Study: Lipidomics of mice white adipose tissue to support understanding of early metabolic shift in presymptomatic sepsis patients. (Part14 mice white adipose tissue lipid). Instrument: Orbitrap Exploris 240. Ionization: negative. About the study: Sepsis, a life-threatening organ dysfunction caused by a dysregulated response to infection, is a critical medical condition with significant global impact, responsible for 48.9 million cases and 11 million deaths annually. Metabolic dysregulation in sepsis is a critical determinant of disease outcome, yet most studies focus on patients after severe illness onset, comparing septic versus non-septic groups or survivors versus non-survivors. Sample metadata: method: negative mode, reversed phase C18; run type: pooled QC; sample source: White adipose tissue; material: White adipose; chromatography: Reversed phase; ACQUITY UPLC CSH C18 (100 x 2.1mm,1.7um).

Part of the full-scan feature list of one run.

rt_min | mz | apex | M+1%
8.17 | 930.113 | 5.5e5 | 84
8.17 | 982.090 | 3.2e5 | 88
8.17 | 896.561 | 2.8e5 | -
8.18 | 860.184 | 7.8e5 | -
8.18 | 920.082 | 5.7e5 | 80
8.19 | 810.566 | 1.4e6 | 66
8.19 | 1147.092 | 5.1e5 | -
8.19 | 844.470 | 3.0e5 | -
8.20 | 879.194 | 2.4e6 | 78
8.20 | 960.051 | 8.6e5 | 64
8.20 | 892.172 | 5.1e5 | -
8.21 | 790.561 | 2.4e6 | 45
8.21 | 900.180 | 9.2e5 | -
8.21 | 958.054 | 7.4e5 | 75
8.21 | 968.086 | 5.4e5 | 65
8.21 | 908.147 | 5.3e5 | -
8.21 | 1164.106 | 4.4e5 | 85
8.21 | 1101.051 | 4.0e5 | 108
8.21 | 1163.106 | 3.0e5 | -
8.22 | 1056.045 | 6.6e5 | 92
8.22 | 1055.043 | 4.8e5 | -
8.22 | 815.504 | 3.9e5 | -
8.22 | 1148.094 | 3.6e5 | 56
8.23 | 571.084 | 4.7e5 | -
8.24 | 1145.092 | 4.8e5 | 107
8.25 | 967.174 | 4.1e5 | -
8.25 | 1090.114 | 3.3e5 | 80
8.27 | 814.500 | 9.0e5 | -
8.27 | 722.513 | 6.4e5 | 56
8.27 | 884.053 | 6.1e5 | 71
8.28 | 894.083 | 1.6e6 | 67
8.28 | 902.113 | 1.5e6 | 59
8.28 | 1085.128 | 1.1e6 | 109
8.28 | 595.099 | 1.0e6 | 56
8.28 | 795.167 | 8.4e5 | 57
8.28 | 876.156 | 6.3e5 | -
8.28 | 757.191 | 6.2e5 | 69
8.28 | 877.121 | 5.9e5 | 76
8.28 | 1131.133 | 4.7e5 | 107
8.29 | 793.171 | 8.3e5 | -
8.29 | 794.170 | 6.9e5 | -
8.29 | 876.469 | 5.0e5 | 57
8.29 | 821.189 | 4.3e5 | 75
8.29 | 968.170 | 3.9e5 | 90
8.30 | 937.182 | 2.2e6 | 86
8.30 | 445.084 | 7.0e5 | -
8.31 | 892.085 | 1.8e6 | 72
8.31 | 882.056 | 5.4e5 | 72
8.31 | 1005.165 | 3.7e5 | 83
8.32 | 886.051 | 3.3e5 | 53
8.32 | 941.167 | 2.9e5 | -
8.35 | 992.072 | 1.3e6 | 94
8.35 | 803.105 | 8.5e5 | 70
8.35 | 963.124 | 6.3e5 | 79
8.35 | 956.151 | 3.7e5 | -
8.35 | 957.152 | 3.6e5 | 95
8.35 | 843.167 | 3.4e5 | 60
8.35 | 1068.066 | 3.3e5 | -
8.35 | 862.092 | 3.0e5 | 66
8.36 | 1007.149 | 1.1e6 | 93
8.36 | 929.132 | 1.0e6 | 90
8.36 | 984.042 | 9.7e5 | 65
8.36 | 982.043 | 8.4e5 | 86
8.36 | 966.108 | 3.6e5 | 65
8.42 | 962.082 | 3.1e5 | -
8.43 | 817.157 | 2.1e6 | 75
8.43 | 727.108 | 1.1e6 | 64
8.43 | 803.196 | 8.3e5 | -
8.43 | 804.197 | 7.0e5 | 74
8.43 | 762.565 | 3.3e5 | 48
8.43 | 748.309 | 3.0e5 | 38
8.44 | 808.511 | 4.6e5 | 46
8.44 | 952.052 | 3.7e5 | 83
8.44 | 870.481 | 3.3e5 | 48
8.44 | 840.575 | 3.1e5 | 53
8.47 | 935.111 | 5.4e5 | -
8.47 | 812.543 | 4.0e5 | 52
8.48 | 953.122 | 2.9e6 | 91
8.48 | 863.162 | 9.9e5 | 84
8.48 | 881.196 | 2.8e5 | 52
8.49 | 598.505 | 2.6e6 | 40
8.49 | 588.476 | 1.2e6 | 36
8.49 | 772.528 | 9.1e5 | 55
8.49 | 615.495 | 6.5e5 | 37
8.49 | 1027.161 | 3.9e5 | 64
8.49 | 666.492 | 3.7e5 | 42
8.49 | 1026.165 | 3.5e5 | -
8.49 | 981.117 | 3.1e5 | 81
8.49 | 863.082 | 2.8e5 | -
8.50 | 1118.009 | 7.1e5 | 69
8.50 | 552.499 | 6.7e5 | 41
8.50 | 1052.041 | 5.0e5 | 87
8.50 | 936.112 | 4.6e5 | 88
8.50 | 1044.011 | 4.3e5 | 65
8.50 | 1025.161 | 2.8e5 | -
8.52 | 1107.980 | 9.7e5 | 76
8.52 | 1097.087 | 6.9e5 | 97
8.52 | 646.482 | 3.3e5 | 38
8.53 | 1116.011 | 6.1e5 | 94
8.53 | 1042.015 | 3.8e5 | 84
8.53 | 1023.091 | 3.1e5 | -
8.54 | 1105.982 | 7.0e5 | -
8.58 | 722.513 | 4.6e5 | 52
8.63 | 812.582 | 5.1e5 | 51
8.65 | 958.059 | 3.4e5 | -
8.66 | 748.528 | 6.5e5 | 42
8.66 | 960.052 | 3.7e5 | 71
8.66 | 1110.978 | 3.6e5 | -
8.67 | 968.085 | 7.4e5 | 83
8.67 | 714.508 | 6.7e5 | 51
8.67 | 978.112 | 4.5e5 | 82
8.67 | 1097.953 | 3.4e5 | 76
8.67 | 937.182 | 3.2e5 | 88
8.68 | 1026.071 | 9.1e5 | -
8.68 | 1028.068 | 9.0e5 | 66
8.68 | 1106.983 | 6.3e5 | -
8.68 | 1037.095 | 5.1e5 | -
8.68 | 854.061 | 4.4e5 | -
8.68 | 852.063 | 3.6e5 | 70
8.68 | 951.167 | 3.3e5 | 54
8.68 | 864.084 | 3.0e5 | 64
8.69 | 567.088 | 7.7e5 | 47
8.69 | 1018.038 | 6.0e5 | 74
8.69 | 521.082 | 5.5e5 | 43
8.69 | 801.126 | 5.2e5 | 70
8.69 | 862.092 | 3.1e5 | -
8.69 | 1146.136 | 3.0e5 | 74
8.70 | 743.139 | 3.0e6 | 72
8.70 | 947.181 | 1.3e6 | 78
8.70 | 833.189 | 9.4e5 | 83
8.70 | 1016.039 | 4.1e5 | 86
8.72 | 1027.071 | 7.7e5 | -
8.72 | 1007.146 | 5.4e5 | 87
8.72 | 896.188 | 4.2e5 | 74
8.72 | 1038.093 | 3.2e5 | 52
8.72 | 843.167 | 3.1e5 | 79
8.73 | 879.196 | 5.1e5 | 79
8.74 | 869.165 | 7.2e5 | 77
8.75 | 932.100 | 3.0e5 | -
8.75 | 922.076 | 2.9e5 | 83
8.77 | 891.176 | 3.2e5 | 89
8.77 | 933.103 | 2.9e5 | 81
8.78 | 816.576 | 6.7e5 | 53
8.79 | 672.497 | 2.4e6 | 41
8.80 | 764.523 | 3.4e5 | 54
8.80 | 838.596 | 2.9e5 | -
8.86 | 992.072 | 3.4e5 | 83
8.89 | 784.353 | 6.4e5 | 45
8.89 | 929.131 | 6.1e5 | 84
8.89 | 778.320 | 4.5e5 | 43
8.90 | 893.155 | 2.3e6 | 82
8.90 | 803.105 | 1.2e6 | -
8.90 | 804.106 | 1.0e6 | -
8.90 | 805.104 | 8.6e5 | 45
8.91 | 774.325 | 1.2e6 | 42
8.91 | 703.496 | 3.8e5 | 49
8.91 | 1148.125 | 3.5e5 | 94
8.91 | 967.179 | 3.3e5 | 74
8.91 | 858.487 | 3.1e5 | 55
8.91 | 775.458 | 3.0e5 | 43
8.91 | 1199.120 | 3.0e5 | 116
8.92 | 995.076 | 1.0e6 | -
8.92 | 1266.029 | 4.8e5 | 105
8.94 | 1013.088 | 1.2e6 | 90
8.94 | 790.500 | 1.2e6 | 45
8.94 | 1131.133 | 9.8e5 | 86
8.94 | 1257.996 | 5.0e5 | 82
8.94 | 920.457 | 4.0e5 | 52
8.95 | 852.470 | 7.6e5 | 49
8.95 | 854.591 | 7.5e5 | 54
8.96 | 1247.103 | 4.7e5 | 91
8.97 | 1259.995 | 3.7e5 | 59
8.98 | 1255.997 | 3.3e5 | 103
9.00 | 775.597 | 1.4e6 | 51
9.01 | 788.581 | 3.8e5 | 55
9.03 | 864.163 | 5.7e5 | 67
9.03 | 1004.133 | 3.8e5 | 91
9.03 | 203.087 | 3.1e5 | -
9.04 | 1025.156 | 2.9e6 | 101
9.04 | 945.182 | 2.7e6 | 66
9.04 | 943.184 | 2.3e6 | 87
9.04 | 970.203 | 2.0e6 | 90
9.04 | 878.591 | 1.8e6 | 63
9.04 | 977.172 | 1.6e6 | 84
9.04 | 889.197 | 1.0e6 | 84
9.04 | 202.079 | 1.0e6 | -
9.04 | 461.116 | 1.0e6 | 33
9.04 | 863.162 | 5.9e5 | -
9.04 | 667.141 | 5.7e5 | -
9.04 | 933.204 | 5.0e5 | 77
9.04 | 507.121 | 4.1e5 | 42
9.04 | 655.068 | 3.8e5 | 63
9.04 | 746.120 | 2.8e5 | -
9.06 | 752.523 | 4.2e5 | 56
9.06 | 981.114 | 3.6e5 | 88
9.06 | 935.112 | 3.0e5 | 91
9.08 | 669.140 | 3.5e5 | 42
9.08 | 745.137 | 3.4e5 | -
9.08 | 668.142 | 3.3e5 | -
9.09 | 748.528 | 2.7e6 | 46
9.10 | 1043.179 | 2.8e5 | -
9.11 | 953.122 | 2.6e6 | 92
9.11 | 846.547 | 5.8e5 | 44
9.11 | 801.126 | 5.6e5 | 72
9.11 | 908.518 | 3.2e5 | 51
9.11 | 1044.177 | 3.0e5 | 92
9.12 | 1071.167 | 6.4e5 | 97
9.14 | 207.837 | 5.8e5 | -
9.14 | 205.840 | 5.3e5 | -
9.14 | 750.535 | 3.7e5 | -
9.14 | 225.897 | 2.9e5 | -
9.15 | 215.868 | 4.6e5 | -
9.17 | 217.866 | 3.3e5 | -
9.17 | 229.921 | 2.9e5 | -
9.20 | 838.559 | 3.8e5 | 50
9.23 | 221.842 | 4.7e5 | -
9.24 | 1048.013 | 3.7e5 | 64
9.24 | 1046.015 | 3.2e5 | 72
9.27 | 219.845 | 7.2e5 | -
9.34 | 493.242 | 2.9e5 | 30
9.35 | 239.949 | 3.1e5 | -
9.36 | 221.025 | 6.0e5 | -
9.36 | 371.066 | 5.4e5 | 31
9.36 | 256.955 | 5.0e5 | -
9.36 | 299.002 | 3.0e5 | -
9.36 | 1199.121 | 3.0e5 | 109
9.37 | 210.950 | 5.5e5 | -
9.38 | 698.513 | 1.7e6 | 43
9.38 | 297.047 | 1.1e6 | -
9.38 | 877.214 | 1.0e6 | 86
9.39 | 1002.520 | 7.8e5 | -
9.40 | 794.547 | 1.1e6 | 51
9.40 | 1051.151 | 7.0e5 | 83
9.40 | 1132.134 | 3.4e5 | 96
9.41 | 935.536 | 8.8e5 | -
9.41 | 940.549 | 6.4e5 | -
9.41 | 821.565 | 4.1e5 | 60
9.41 | 918.555 | 2.8e5 | 83
9.43 | 995.502 | 4.1e5 | 52
9.43 | 1101.250 | 3.4e5 | 85
9.43 | 1063.490 | 3.3e5 | 104
9.44 | 995.077 | 6.2e5 | -
9.44 | 856.537 | 5.4e5 | -
9.44 | 1003.523 | 3.9e5 | -
9.44 | 1131.133 | 3.5e5 | -
9.44 | 1009.552 | 3.2e5 | 59
9.45 | 934.533 | 1.8e6 | -
9.45 | 941.553 | 3.9e5 | 32
9.45 | 862.533 | 3.9e5 | -
9.45 | 888.537 | 3.8e5 | 80
9.45 | 1015.088 | 3.6e5 | 59
9.46 | 657.067 | 3.9e5 | -
9.48 | 796.546 | 4.1e5 | 46
9.48 | 1006.217 | 3.5e5 | 57
9.48 | 936.540 | 3.1e5 | -
9.49 | 954.122 | 8.4e5 | -
9.49 | 655.068 | 7.6e5 | 65
9.49 | 203.087 | 7.1e5 | -
9.49 | 1043.180 | 4.3e5 | 88
9.49 | 389.076 | 2.9e5 | -
9.50 | 202.079 | 1.8e6 | -
9.50 | 745.115 | 7.0e5 | 71
9.51 | 889.198 | 2.4e6 | 85
9.51 | 863.162 | 2.1e6 | 82
9.51 | 875.145 | 1.6e6 | -
9.51 | 461.116 | 1.5e6 | -
9.51 | 933.213 | 6.9e5 | 87
9.51 | 1004.217 | 5.2e5 | 87
9.51 | 889.251 | 5.2e5 | 69
9.51 | 507.121 | 4.9e5 | 45
9.51 | 1025.205 | 4.5e5 | -
9.51 | 667.141 | 3.9e5 | -
9.51 | 867.159 | 3.6e5 | 38
9.52 | 953.122 | 9.2e5 | -
9.52 | 463.113 | 3.5e5 | 30
9.53 | 1000.092 | 1.1e6 | -
9.53 | 955.121 | 7.9e5 | 61
9.53 | 995.181 | 3.2e5 | -
9.54 | 972.106 | 2.9e6 | 64
9.54 | 921.150 | 2.1e6 | 71
9.54 | 1024.199 | 1.8e6 | -
9.54 | 971.109 | 1.8e6 | -
9.54 | 866.161 | 7.0e5 | -
9.54 | 462.116 | 6.1e5 | -
9.54 | 1030.110 | 2.8e5 | 81
9.55 | 945.182 | 2.7e6 | 64
9.55 | 977.171 | 1.3e6 | 77
9.55 | 970.203 | 1.2e6 | 81
9.55 | 876.145 | 1.2e6 | 82
9.55 | 966.204 | 4.7e5 | -
9.55 | 849.110 | 4.0e5 | 66
9.55 | 600.522 | 3.7e5 | 43
9.57 | 943.184 | 2.4e6 | 87
9.57 | 801.127 | 1.7e6 | 75
9.57 | 960.078 | 5.1e5 | 84
9.57 | 597.100 | 4.9e5 | -
9.57 | 996.185 | 2.8e5 | 66
9.58 | 970.108 | 2.3e6 | -
9.58 | 996.094 | 2.1e6 | 86
9.58 | 981.226 | 1.5e6 | 90
9.58 | 1080.143 | 8.6e5 | 91
9.58 | 962.079 | 8.2e5 | 70
9.58 | 1001.091 | 5.4e5 | 42
9.58 | 1011.121 | 4.4e5 | -
9.58 | 579.070 | 3.0e5 | -
9.59 | 1019.200 | 5.1e5 | 64
9.59 | 1017.201 | 3.8e5 | 87
9.59 | 1074.106 | 3.1e5 | 82
9.60 | 595.100 | 1.3e6 | 58
9.60 | 1095.219 | 6.6e5 | 95
9.60 | 1070.113 | 5.2e5 | 93
9.63 | 572.481 | 1.2e6 | 34
9.63 | 599.500 | 6.1e5 | -
9.63 | 766.539 | 4.2e5 | 53
9.63 | 1098.215 | 3.7e5 | 65
9.65 | 788.544 | 1.1e6 | 46
9.65 | 650.497 | 5.9e5 | 37
9.65 | 671.398 | 4.3e5 | 46
9.65 | 661.369 | 3.4e5 | 40
9.66 | 249.978 | 8.0e5 | -
9.66 | 235.926 | 6.9e5 | -
9.66 | 724.528 | 4.5e5 | 48
9.66 | 239.949 | 4.3e5 | -
9.66 | 681.427 | 3.6e5 | -
9.66 | 225.897 | 3.4e5 | -
9.69 | 743.139 | 1.4e6 | 69
9.69 | 221.025 | 4.8e5 | -
9.69 | 789.144 | 4.8e5 | 76
9.69 | 984.549 | 4.2e5 | -
9.70 | 1089.125 | 1.4e6 | -
9.71 | 1269.025 | 3.3e5 | -
9.72 | 1257.997 | 3.1e5 | -
9.73 | 1013.089 | 1.4e6 | 98
9.73 | 593.122 | 9.6e5 | 58
9.73 | 922.578 | 7.8e5 | 53
9.73 | 1090.124 | 7.2e5 | 47
9.73 | 857.600 | 3.8e5 | -
9.73 | 858.526 | 3.1e5 | 56
9.73 | 960.549 | 2.9e5 | 52
9.74 | 1268.026 | 4.1e5 | -
9.74 | 445.085 | 3.6e5 | 34
9.75 | 1050.150 | 7.7e5 | 82
9.75 | 898.578 | 4.6e5 | 61
9.75 | 1066.073 | 4.2e5 | 82
9.75 | 1266.029 | 3.4e5 | 91
9.75 | 1258.997 | 3.1e5 | 71
9.75 | 1270.026 | 3.0e5 | -
9.76 | 1040.121 | 1.2e6 | 78
9.76 | 1032.091 | 5.6e5 | 77
9.76 | 968.179 | 4.2e5 | 86
9.78 | 992.074 | 1.2e6 | -
9.78 | 995.074 | 9.0e5 | -
9.78 | 1030.092 | 3.8e5 | 102
9.79 | 1056.043 | 1.2e6 | 94
9.79 | 977.152 | 1.0e6 | 86
9.79 | 999.075 | 6.9e5 | 74
9.80 | 963.119 | 1.4e6 | 86
9.82 | 984.042 | 1.4e6 | 61
9.82 | 1037.120 | 1.0e6 | 82
9.82 | 880.606 | 3.9e5 | 49
9.83 | 982.044 | 1.2e6 | 88
9.83 | 993.074 | 9.8e5 | 91
9.84 | 1048.012 | 1.9e6 | 74
9.84 | 1046.014 | 1.4e6 | 87
9.84 | 988.046 | 1.1e6 | 62
9.84 | 1037.982 | 4.3e5 | 78
9.84 | 1030.160 | 3.4e5 | 55
9.85 | 1035.984 | 3.3e5 | -
9.87 | 1088.147 | 4.1e5 | -
9.87 | 736.528 | 3.2e5 | -
9.88 | 1071.167 | 2.6e6 | 103
9.88 | 1061.136 | 3.0e5 | 85
9.89 | 1089.164 | 3.7e5 | 103
9.89 | 1063.136 | 3.6e5 | 70
9.90 | 948.179 | 3.6e5 | 80
9.90 | 1198.030 | 3.4e5 | 80
9.90 | 1134.058 | 2.8e5 | 55
9.91 | 966.109 | 9.0e5 | 78
9.91 | 1139.154 | 5.0e5 | 102
9.91 | 958.070 | 3.9e5 | 70
9.91 | 976.132 | 3.7e5 | -
9.91 | 1162.053 | 3.1e5 | 73
9.91 | 956.071 | 2.8e5 | -
9.92 | 724.309 | 5.3e5 | 38
9.93 | 219.845 | 6.6e5 | -
9.96 | 221.842 | 4.2e5 | -
9.97 | 205.840 | 4.0e5 | -
9.97 | 207.837 | 3.8e5 | -
9.98 | 215.868 | 4.2e5 | -
10.00 | 1046.200 | 5.9e5 | 93
10.01 | 1021.183 | 2.1e6 | 73
10.01 | 1019.182 | 1.6e6 | 99
10.01 | 1082.121 | 1.4e6 | 96
10.01 | 1097.198 | 1.3e6 | 88
10.01 | 748.528 | 6.5e5 | 53
10.01 | 1053.166 | 6.0e5 | 91
10.01 | 1088.124 | 3.9e5 | -
10.05 | 983.205 | 2.8e6 | 96
10.05 | 210.950 | 5.5e5 | -
10.05 | 943.186 | 3.7e5 | 89
